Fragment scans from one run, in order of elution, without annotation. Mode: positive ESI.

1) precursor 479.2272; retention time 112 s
m/z	相対強度
283.1053	1000
284.1075	160
281.0810	126
299.0916	96
84.9597	96
253.0888	41
317.1010	35
235.0750	29
271.0965	27
219.1098	26

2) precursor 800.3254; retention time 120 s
m/z	相対強度
280.0974	1000
540.2123	228
540.7147	168
410.1565	85
283.1068	72
541.2148	62
281.0985	56
345.0752	43
410.6562	43

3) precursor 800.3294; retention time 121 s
m/z	相対強度
280.0973	1000
540.2121	221
540.7138	165
281.0994	91
410.1558	82
283.1053	80
541.2137	74
345.0766	63
410.6569	33
261.1228	23

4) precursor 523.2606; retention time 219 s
m/z	相対強度
313.1272	1000
233.1263	193
314.1291	145
331.1368	98
311.0676	54

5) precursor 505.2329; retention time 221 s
m/z	相対強度
295.0966	1000
313.1074	952
84.9597	654
331.1181	475
249.0905	421
267.1029	376
505.2336	345
285.1118	222
303.1220	116
296.1006	106
314.1109	104
245.1300	69
286.1151	47

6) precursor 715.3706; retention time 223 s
m/z	相対強度
295.0966	1000
313.1075	864
505.2330	619
331.1180	389
523.2450	190
506.2378	170
314.1108	121
296.1009	118
249.0909	68
267.1012	62
332.1218	47
84.9602	47
524.2494	47
285.1127	31
297.1003	21

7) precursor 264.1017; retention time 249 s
m/z	相対強度
264.1049	1000
91.0547	307
219.0915	181
120.0809	157
262.0968	152
160.0523	142
151.0478	134
154.0724	130
199.0624	124

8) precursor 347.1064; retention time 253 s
m/z	相対強度
347.1066	1000
261.0078	358
199.0242	135
211.9952	105
139.0837	103
245.9836	70
227.0182	64
299.0459	59
262.0098	49
307.1038	41

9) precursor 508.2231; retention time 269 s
m/z	相対強度
267.1100	1000
264.1016	335
268.1144	35
386.1619	27
265.1037	20

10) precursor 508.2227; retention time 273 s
m/z	相対強度
267.1104	1000
264.1021	316
268.1139	29
386.1621	27
245.1282	26
265.1051	24

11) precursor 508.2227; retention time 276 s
m/z	相対強度
267.1104	1000
264.1023	293
268.1138	35
386.1622	27

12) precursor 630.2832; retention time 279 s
m/z	相対強度
264.1017	1000
386.1618	237
386.6637	134
265.1047	64
387.1640	35
245.1280	29
389.1713	21

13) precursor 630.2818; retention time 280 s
m/z	相対強度
264.1021	1000
386.1621	214
386.6631	103
265.1045	51
387.1663	34
389.1720	22
508.2197	21
347.1055	21

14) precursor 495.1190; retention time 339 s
m/z	相対強度
235.1189	1000
261.0072	332
495.1181	329
199.0247	292
227.0196	249
211.9956	133
236.1225	121
245.9840	96
110.0712	59
213.0025	43
262.0100	40
214.0113	37
263.0051	30
200.0276	28

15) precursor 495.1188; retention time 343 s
m/z	相対強度
235.1189	1000
261.0074	241
199.0243	177
227.0196	154
236.1220	111
245.9839	90
211.9969	88
495.1194	82
110.0717	73
213.0024	31
263.0046	26
262.0116	24
214.0103	22

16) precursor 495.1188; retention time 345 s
m/z	相対強度
235.1190	1000
261.0071	240
199.0247	150
227.0194	133
236.1217	100
495.1172	93
211.9959	79
282.1822	62
245.9832	44
262.0088	34
110.0718	33

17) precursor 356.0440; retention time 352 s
m/z	相対強度
261.0066	1000
199.0242	420
211.9959	334
227.0195	235
245.9834	211
262.0093	116
96.0444	113
263.0037	111
213.0009	88
171.0297	71
123.0262	50
214.0106	46
184.0002	44
200.0281	40
230.9603	38
213.9914	37
124.0346	33
201.0185	31

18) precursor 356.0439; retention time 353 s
m/z	相対強度
261.0065	1000
199.0241	463
211.9954	332
227.0192	253
245.9832	219
96.0444	129
262.0095	123
263.0035	104
213.0016	98
171.0295	80
214.0091	63
200.0270	49
123.0265	39
230.9596	39
184.0007	37
201.0194	32
228.0228	30
217.9888	29

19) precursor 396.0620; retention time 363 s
m/z	相対強度
136.0619	1000
261.0072	419
199.0249	174
211.9960	116
227.0203	107
137.0641	88
245.9841	84
394.0480	58
262.0089	49
263.0060	43
213.0009	36
286.0229	32
200.0263	28
214.0091	25
376.0353	25
123.0268	21

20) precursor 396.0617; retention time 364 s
m/z	相対強度
136.0615	1000
261.0069	397
199.0243	190
211.9957	134
227.0192	116
245.9833	94
137.0633	54
262.0092	46
213.0008	40
263.0029	32
214.0105	27
171.0298	26
396.0602	22

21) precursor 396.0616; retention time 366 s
m/z	相対強度
136.0617	1000
261.0070	374
199.0247	192
227.0198	123
211.9962	112
245.9836	91
137.0641	60
262.0102	45
213.0025	42
263.0031	34
214.0115	33
171.0290	24
200.0272	21

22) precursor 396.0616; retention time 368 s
m/z	相対強度
136.0619	1000
261.0070	425
199.0240	150
211.9961	115
227.0195	101
137.0647	79
245.9833	63
262.0106	57
263.0024	36

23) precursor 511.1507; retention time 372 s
m/z	相対強度
251.1499	1000
261.0074	403
199.0243	238
227.0187	169
511.1478	124
252.1523	123
245.9845	115
211.9953	109
110.0711	101
223.1559	55
262.0090	41

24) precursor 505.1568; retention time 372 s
m/z	相対強度
291.1447	1000
292.1470	143
215.0180	133
505.1531	121
123.0663	120
181.0313	92
503.1446	51
230.1163	46

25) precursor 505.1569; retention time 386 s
m/z	相対強度
291.1458	1000
292.1491	151
215.0188	113
123.0662	103
505.1574	90
181.0321	83
261.0991	38
245.1026	34
275.1145	32
503.1417	31
181.0855	28
295.9855	24
276.1214	23
169.0301	23
230.1163	22
167.0164	21

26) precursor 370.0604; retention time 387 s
m/z	相対強度
261.0074	1000
110.0602	603
199.0246	454
211.9964	279
227.0197	227
245.9838	212
262.0101	138
263.0045	119
213.0021	101
171.0298	69
111.0639	50
230.9600	44
200.0297	43
201.0224	42
184.0022	41
130.0656	38

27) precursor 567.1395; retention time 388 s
m/z	相対強度
291.1457	1000
277.0030	592
567.1408	501
243.9688	317
292.1476	120
295.9842	107
244.9720	83
258.9914	63
123.0666	53
213.0033	42

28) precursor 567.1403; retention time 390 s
m/z	相対強度
291.1450	1000
277.0022	564
567.1386	505
243.9686	335
292.1453	110
244.9743	66
261.9804	65
278.0047	60
258.9919	57
123.0656	57
295.9824	47
278.9983	43
245.9628	37

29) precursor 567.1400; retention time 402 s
m/z	相対強度
291.1450	1000
567.1395	521
277.0020	490
243.9679	325
292.1485	129
258.9914	74
123.0664	64
278.0039	57
278.9984	51
244.9723	49
261.9789	42
245.9642	38
295.9843	37
230.0060	32
201.0038	29
214.9825	27
213.0036	27
228.9992	23

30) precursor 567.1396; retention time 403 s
m/z	相対強度
291.1452	1000
277.0022	641
567.1398	435
243.9680	416
292.1480	150
258.9913	81
278.0046	79
244.9721	65
261.9785	60
278.9992	60
123.0665	46
245.9649	42
213.0032	30
259.9977	24
210.9876	24
211.9955	23

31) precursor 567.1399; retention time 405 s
m/z	相対強度
291.1452	1000
277.0022	653
243.9680	410
567.1400	400
292.1482	138
258.9916	84
278.0047	76
244.9725	67
278.9987	61
261.9789	61
123.0666	46
245.9642	40
213.0038	30
259.9980	29
210.9884	25
211.9960	22
214.0112	21

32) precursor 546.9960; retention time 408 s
m/z	相対強度
274.0023	1000
291.1450	505
231.9919	253
261.0070	199
199.0248	154
227.0190	112
275.0046	110
275.9991	87
211.9971	63
245.9840	50
123.0665	47
232.9954	34
233.9879	29
181.0864	29
198.0041	28
184.9957	26
230.9855	25
214.0121	25

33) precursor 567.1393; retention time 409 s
m/z	相対強度
291.1448	1000
295.9836	654
277.0019	578
567.1379	481
243.9674	372
292.1483	146
258.9909	85
278.9991	77
278.0046	76
313.9934	74
244.9725	61
261.9786	54
123.0660	44
296.9837	33
225.0043	29
260.0000	28
245.9654	28
231.9939	27

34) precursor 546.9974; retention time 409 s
m/z	相対強度
274.0020	1000
291.1448	635
231.9917	295
261.0067	232
199.0248	170
227.0186	166
275.9978	124
275.0048	117
211.9962	88
245.9850	59
123.0668	42
230.9852	40
184.9966	39
198.0060	37
531.1161	31
232.9921	30
233.9877	28
214.0106	27

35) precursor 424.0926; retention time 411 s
m/z	相対強度
164.0928	1000
261.0072	160
199.0245	109
165.0952	91
227.0193	71
211.9953	69
424.0920	59
245.9838	47

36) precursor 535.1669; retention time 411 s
m/z	相対強度
291.1443	1000
245.0299	538
535.1663	411
230.0070	223
197.0266	186
292.1473	162
183.0457	130
199.0248	110
123.0664	93
198.0350	92
246.0339	72
211.9969	50

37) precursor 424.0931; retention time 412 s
m/z	相対強度
164.0930	1000
261.0061	168
199.0250	124
165.0954	80
227.0193	69
424.0915	63
211.9957	59
245.9843	51

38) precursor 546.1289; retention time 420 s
m/z	相対強度
255.9922	1000
546.1296	738
291.1470	525
223.0125	265
211.0119	154
181.0862	135
531.1224	101
303.1469	101
256.9954	97
474.1373	92
240.9694	86
501.0715	78
363.0416	73
123.0675	70
257.9869	68
261.0060	59
459.1193	53
208.9959	50

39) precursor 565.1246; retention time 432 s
m/z	相対強度
565.1238	1000
475.1112	340
489.1258	283
290.1369	194
415.1436	192
291.1443	140
275.1133	95
259.1201	86
399.1118	77
490.1287	72
447.1187	50
277.0006	44
416.1480	44
491.1231	33

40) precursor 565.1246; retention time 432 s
m/z	相対強度
565.1229	1000
489.1249	341
475.1096	337
290.1364	237
415.1442	155
291.1444	106
259.1186	100
399.1133	90
490.1316	87
476.1125	77
275.1122	71
416.1434	59
442.1283	51
277.0016	48
443.1363	45

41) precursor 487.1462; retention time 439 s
m/z	相対強度
487.1452	1000
457.0984	268
471.1162	111
439.1431	103
393.1372	102
458.1019	90
411.0940	81
472.1200	65
429.1030	48
453.1036	45
426.1173	41
443.1174	34
394.1420	31
412.0984	26
425.1088	24
441.1033	23
459.0999	21
440.1451	20

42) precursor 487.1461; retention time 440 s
m/z	相対強度
487.1456	1000
457.0989	262
471.1155	127
393.1380	93
439.1433	90
411.0971	82
458.1024	71
429.1031	66
472.1206	55
453.1038	51
440.1460	34
426.1164	32
443.1187	28
412.0966	27
394.1382	26
441.1042	24
459.0991	21
409.1357	19

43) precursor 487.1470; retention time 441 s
m/z	相対強度
487.1456	1000
457.1002	327
471.1142	155
439.1418	113
393.1394	107
411.0909	105
458.1006	86
429.1019	57
453.1052	54

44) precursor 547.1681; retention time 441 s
m/z	相対強度
291.1443	1000
261.0062	388
181.0854	343
199.0239	302
227.0192	238
547.1657	213
347.0623	133
211.9952	122
245.9831	87
363.0385	76
123.0660	74
474.1358	72
232.0973	53
473.1298	52
284.0520	43
299.0582	39
459.1153	37
213.0037	37

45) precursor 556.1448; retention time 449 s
m/z	相対強度
291.1436	1000
292.1471	908
554.1417	413
263.0021	393
264.0052	298
201.0201	274
293.1490	246
264.9993	227
229.0151	202
199.0240	146
202.0232	129
230.0182	122
123.0660	122
213.9920	121
247.9785	101
214.9974	96
200.0256	91
250.1413	81

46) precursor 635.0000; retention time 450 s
m/z	相対強度
328.9940	1000
329.9963	144
330.9908	106
347.0048	31
261.0081	26

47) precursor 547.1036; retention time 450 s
m/z	相対強度
291.1445	1000
261.0069	424
199.0241	281
227.0190	237
211.9957	113
245.9835	106
123.0662	61
181.0854	49
213.0033	38
474.1386	34
363.0400	32
214.0111	30
261.0978	25
275.1133	24
473.1305	21

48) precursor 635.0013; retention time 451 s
m/z	相対強度
328.9945	1000
330.9915	122
329.9968	118
347.0066	32
261.0074	29

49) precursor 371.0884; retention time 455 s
m/z	相対強度
371.0866	1000
193.0543	325
240.0499	249
192.0470	229
261.0069	222
323.0814	145
146.0591	128
199.0237	106
178.0321	103
238.0349	96
184.0007	81
171.0300	79
211.9955	73
148.0743	55
227.0172	50

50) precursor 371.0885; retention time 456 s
m/z	相対強度
371.0875	1000
240.0508	278
193.0555	215
192.0466	159
323.0836	148
178.0323	130
261.0066	128
238.0359	114
146.0612	87
356.0653	85
183.9994	71
171.0287	53
199.0241	52
225.0283	50

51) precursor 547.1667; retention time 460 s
m/z	相対強度
291.1449	1000
261.0070	474
199.0247	302
227.0189	246
547.1685	220
181.0860	188
455.1372	165
347.0619	155
211.9959	115
245.9834	105
123.0659	61
474.1381	60
487.1124	52
232.0964	50
214.0117	49
363.0388	48
134.0261	47
531.1187	44

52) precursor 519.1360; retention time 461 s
m/z	相対強度
291.1452	1000
201.0043	752
519.1368	678
123.0666	297
180.9951	183
181.0857	150
292.1478	142
500.3221	107
228.9997	84
202.0077	72
261.0967	69
275.1158	68
199.0061	67
230.1166	58
245.1033	57
203.0001	53
317.0517	48
501.3269	48

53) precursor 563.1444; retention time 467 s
m/z	相対強度
181.0858	1000
563.1441	738
363.0406	725
232.0970	156
364.0427	137
300.0296	135
182.0892	117
365.0383	99
531.1196	82
332.9929	41
315.0369	36
348.0155	34
201.0774	33
532.1186	30
533.1067	29
233.1019	25
302.0250	20

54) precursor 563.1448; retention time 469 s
m/z	相対強度
563.1454	1000
181.0860	929
363.0406	827
300.0302	170
232.0972	151
364.0441	150
531.1198	99
182.0904	91
365.0381	84
348.0185	38
532.1236	37
533.1042	36
201.0785	32
315.0373	30
332.9964	28
517.1071	27
233.1004	24
501.0708	22

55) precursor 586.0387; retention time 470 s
m/z	相対強度
292.0323	1000
280.0322	553
310.0429	190
277.0082	172
293.0344	155
265.0086	149
245.0379	110
262.0402	101
294.0287	83
281.0348	66
249.0269	54
247.0504	50
246.0439	38
311.0467	38
282.0306	37
278.0110	31
234.0446	29
233.0374	24

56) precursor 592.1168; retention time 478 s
m/z	相対強度
286.9563	1000
592.1173	839
291.1454	496
267.9924	263
301.9799	250
287.9584	118
315.1459	116
288.9526	115
303.1457	110
292.1489	79
123.0665	64
254.9837	58
235.0129	55
268.9960	46
252.9704	37
181.0862	35
303.9763	32
302.9833	31

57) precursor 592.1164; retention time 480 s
m/z	相対強度
286.9562	1000
592.1175	654
291.1455	520
267.9921	306
301.9798	248
287.9588	138
288.9523	129
303.1458	127
315.1453	109
292.1482	86
235.0125	61
123.0664	52
268.9960	47
252.9685	43
254.9837	42
302.9833	36
303.9753	33
181.0860	32

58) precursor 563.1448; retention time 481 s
m/z	相対強度
181.0858	1000
563.1443	852
363.0400	847
232.0965	171
300.0292	171
364.0435	166
531.1190	100
182.0891	94
365.0371	93
332.9930	48
348.0166	42
532.1228	34
533.1036	33
301.0303	33
315.0363	32
517.1055	26
201.0782	24
501.0721	23

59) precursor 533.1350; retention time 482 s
m/z	相対強度
533.1332	1000
503.0872	283
485.1305	122
517.1017	80
457.0832	71
504.0909	56
518.1080	51
439.1278	47
499.0895	39
486.1352	35

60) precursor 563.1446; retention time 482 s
m/z	相対強度
181.0856	1000
363.0395	886
563.1440	863
232.0966	182
364.0424	172
300.0287	172
531.1183	109
182.0887	105
365.0359	91
332.9925	53
532.1205	40
348.0168	37
315.0347	34
533.1060	33
301.0326	30
201.0777	29
501.0709	23
517.1018	22

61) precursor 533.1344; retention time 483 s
m/z	相対強度
533.1332	1000
503.0878	240
485.1302	132
457.0818	74
517.1039	71
504.0898	57
518.1095	46
439.1267	45
505.0830	35
486.1324	34
499.0924	33
475.0912	24
458.0837	20
472.1075	18
489.1054	16
451.1404	16
487.0959	15
519.1074	14

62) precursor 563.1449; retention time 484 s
m/z	相対強度
563.1436	1000
181.0855	937
363.0396	826
300.0290	162
232.0965	153
364.0418	148
531.1180	113
365.0356	92
182.0891	85
332.9920	48
533.1080	39
348.0155	32
532.1229	28
315.0363	27
201.0778	26
301.0313	24
302.0254	21
517.1015	21

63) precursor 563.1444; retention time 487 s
m/z	相対強度
563.1457	1000
363.0407	688
181.0861	578
364.0431	149
531.1199	139
300.0296	137
232.0971	128
365.0372	87
182.0895	65
533.1055	42
332.9938	42
532.1230	40
348.0174	32
517.1039	30
315.0376	27
501.0725	24
301.0309	22
201.0786	20

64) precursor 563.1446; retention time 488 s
m/z	相対強度
563.1459	1000
363.0406	687
181.0861	567
364.0429	150
531.1200	147
300.0298	139
232.0970	127
365.0373	87
182.0895	65
533.1057	43
332.9935	41
532.1232	40
348.0171	32
517.1044	30
315.0370	26
501.0732	25
301.0315	21
201.0786	20

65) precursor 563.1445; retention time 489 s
m/z	相対強度
563.1451	1000
363.0402	716
181.0858	616
364.0426	155
300.0292	142
531.1194	137
232.0967	130
365.0368	91
182.0892	70
332.9933	44
533.1048	43
532.1218	41
348.0165	34
315.0371	30
517.1036	27
501.0729	25
201.0777	22
301.0309	21

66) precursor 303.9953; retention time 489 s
m/z	相対強度
303.9949	1000
273.9488	292
241.9765	237
256.9989	236
207.9883	152
208.9948	144
240.9685	131
255.9917	107
288.9708	105
222.0052	86
271.0152	64
302.1504	51
179.9946	45
239.9619	44
210.0025	41
254.9855	38
224.0183	34
275.9441	32

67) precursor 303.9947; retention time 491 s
m/z	相対強度
303.9953	1000
273.9488	262
257.0003	239
241.9758	175
207.9888	137
208.9969	128
240.9704	117
255.9901	94
288.9711	83
222.0040	81
271.0143	79
302.1509	69
239.9619	55

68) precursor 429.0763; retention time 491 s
m/z	相対強度
169.0759	1000
261.0070	677
199.0246	388
429.0766	274
227.0198	230
211.9961	224
245.9843	175
170.0784	118
262.0099	81
427.2808	81
213.0038	74
263.0034	40
214.0112	40
171.0294	38
123.0267	37
200.0274	29
228.0239	27
233.0112	22

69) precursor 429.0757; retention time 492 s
m/z	相対強度
169.0760	1000
261.0073	589
199.0245	393
429.0755	260
211.9962	242
227.0195	229
245.9841	150
170.0790	93
427.2801	77
213.0036	64
262.0097	63
263.0049	44
214.0108	40
200.0275	38
171.0296	34
228.0230	24
123.0262	24
246.9884	20

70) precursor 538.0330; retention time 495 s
m/z	相対強度
261.0071	1000
199.0248	416
227.0194	382
211.9954	174
245.9835	155
538.0336	123
262.0097	114
263.0041	83
213.0018	65
214.0129	45
200.0282	40
171.0310	34
292.0315	32
278.0328	30
201.0228	26
228.0228	26

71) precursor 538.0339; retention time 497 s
m/z	相対強度
261.0069	1000
199.0248	320
227.0198	289
538.0343	139
262.0095	131
211.9958	128
245.9841	117
263.0033	88
213.0029	47
278.0342	43
214.0111	40
228.0235	34
200.0276	33
292.0327	29
171.0298	26

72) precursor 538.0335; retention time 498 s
m/z	相対強度
261.0073	1000
199.0256	320
227.0198	318
211.9966	168
262.0114	139
538.0342	130
292.0335	104
245.9841	99
263.0061	84
280.0319	75
213.0026	66
278.0336	46

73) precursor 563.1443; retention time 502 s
m/z	相対強度
181.0858	1000
563.1436	984
363.0405	795
300.0303	147
232.0965	116
364.0421	106
531.1180	97
365.0356	90
182.0894	57
332.9933	43
201.0790	42

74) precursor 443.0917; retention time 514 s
m/z	相対強度
183.0916	1000
261.0069	711
199.0244	332
227.0193	231
211.9955	204
443.0912	148
245.9830	143
184.0955	130
262.0101	82
213.0023	68
263.0037	51
200.0281	37
171.0293	36
214.0117	36
228.0229	30
123.0262	21

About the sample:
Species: Burkholderia
MS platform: impact
This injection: medium: LB; strain: Burkholderia cenocepacia J2315; time: 24 h; extract: ethyl acetate
Data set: Burkholderia trimethoprim LB
Keywords: Burkholderia, Trimethoprim
